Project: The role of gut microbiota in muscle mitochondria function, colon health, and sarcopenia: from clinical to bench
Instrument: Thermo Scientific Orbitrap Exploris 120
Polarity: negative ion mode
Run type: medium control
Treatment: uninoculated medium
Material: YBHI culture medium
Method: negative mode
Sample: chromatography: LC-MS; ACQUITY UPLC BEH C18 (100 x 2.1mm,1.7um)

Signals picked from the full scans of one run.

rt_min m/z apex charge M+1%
3.26 563.2 4.2e5 - -
3.26 377.2 3.9e5 - -
3.26 501.2 3.6e5 - -
3.26 441.2 3.5e5 - -
3.26 479.2 3.4e5 - -
3.26 405.2 2.8e5 - -
3.26 520.1 2.7e5 - -
3.26 611.3 2.7e5 - -
3.26 795.4 2.7e5 - -
3.26 106.0 2.6e5 - -
3.26 218.1 2.6e5 - -
3.26 508.2 2.5e5 - -
3.26 381.0 2.0e5 - -
3.26 743.4 1.9e5 - -
3.26 843.0 1.7e5 - -
3.26 282.1 1.7e5 - -
3.26 595.2 1.7e5 - -
3.26 585.3 1.6e5 - -
3.26 256.2 1.5e5 - -
3.28 372.2 2.3e6 - -
3.28 213.1 2.1e6 - -
3.28 1023.6 2.0e6 1 53
3.28 239.1 1.8e6 1 9
3.28 84.0 1.6e6 - -
3.28 337.2 1.3e6 1 30
3.28 399.2 9.5e5 - -
3.28 408.2 9.5e5 - -
3.28 459.2 9.2e5 1 16
3.28 250.1 8.9e5 - -
3.28 526.3 8.6e5 - -
3.28 483.2 7.7e5 - -
3.28 572.3 7.7e5 - -
3.28 420.2 7.4e5 - -
3.28 324.2 7.0e5 - -
3.28 84.2 6.3e5 - -
3.28 270.1 5.9e5 - -
3.28 810.4 5.5e5 - -
3.28 422.2 5.4e5 1 21
3.28 658.9 5.1e5 - -
3.28 196.1 4.4e5 - -
3.28 310.1 4.0e5 - -
3.28 450.2 3.9e5 - -
3.28 380.2 3.8e5 - -
3.28 234.6 3.7e5 - -
3.28 632.3 3.6e5 - -
3.28 319.1 3.6e5 - -
3.28 285.1 3.1e5 - -
3.28 621.3 3.0e5 - -
3.28 675.3 3.0e5 - -
3.28 446.2 2.9e5 - -
3.28 333.1 2.2e5 - -
3.28 438.2 2.0e5 - -
3.28 504.2 1.8e5 - -
3.28 235.1 1.7e5 - -
3.28 594.2 1.7e5 - -
3.28 407.2 1.5e5 - -
3.29 598.3 1.6e6 1 27
3.29 618.3 8.1e5 1 42
3.30 175.1 1.8e6 1 13
3.30 323.1 2.2e5 - -
3.30 195.1 1.8e5 - -
3.31 396.7 2.0e6 - -
3.31 516.2 9.3e5 1 34
3.31 457.3 8.1e5 1 20
3.31 225.1 7.5e5 - -
3.31 404.2 6.7e5 - -
3.31 571.3 3.3e5 - -
3.31 144.0 2.3e5 - -
3.32 793.4 2.4e6 1 44
3.32 296.0 1.8e6 1 6
3.32 241.1 5.7e5 - -
3.32 438.2 2.2e5 - -
3.32 281.2 1.8e5 - -
3.33 274.1 3.1e6 1 11
3.33 402.2 2.0e6 - -
3.33 243.1 1.9e6 - -
3.33 513.2 1.1e6 - -
3.33 522.2 7.7e5 - -
3.33 192.0 5.4e5 - -
3.33 226.1 5.4e5 - -
3.33 555.3 5.2e5 - -
3.33 463.2 4.8e5 1 20
3.33 182.1 4.8e5 - -
3.33 283.3 4.3e5 - -
3.33 597.3 4.2e5 - -
3.33 346.1 3.6e5 - -
3.33 520.3 3.1e5 - -
3.33 268.1 2.9e5 - -
3.33 813.4 2.2e5 - -
3.33 222.1 2.2e5 - -
3.33 664.3 1.7e5 - -
3.33 238.1 1.6e5 - -
3.33 539.3 1.5e5 - -
3.33 332.1 1.5e5 - -
3.33 112.0 1.4e5 - -
3.33 623.3 1.4e5 - -
3.34 523.2 1.0e6 1 30
3.34 156.1 4.9e5 - -
3.34 197.1 2.0e5 - -
3.34 340.2 2.0e5 - -
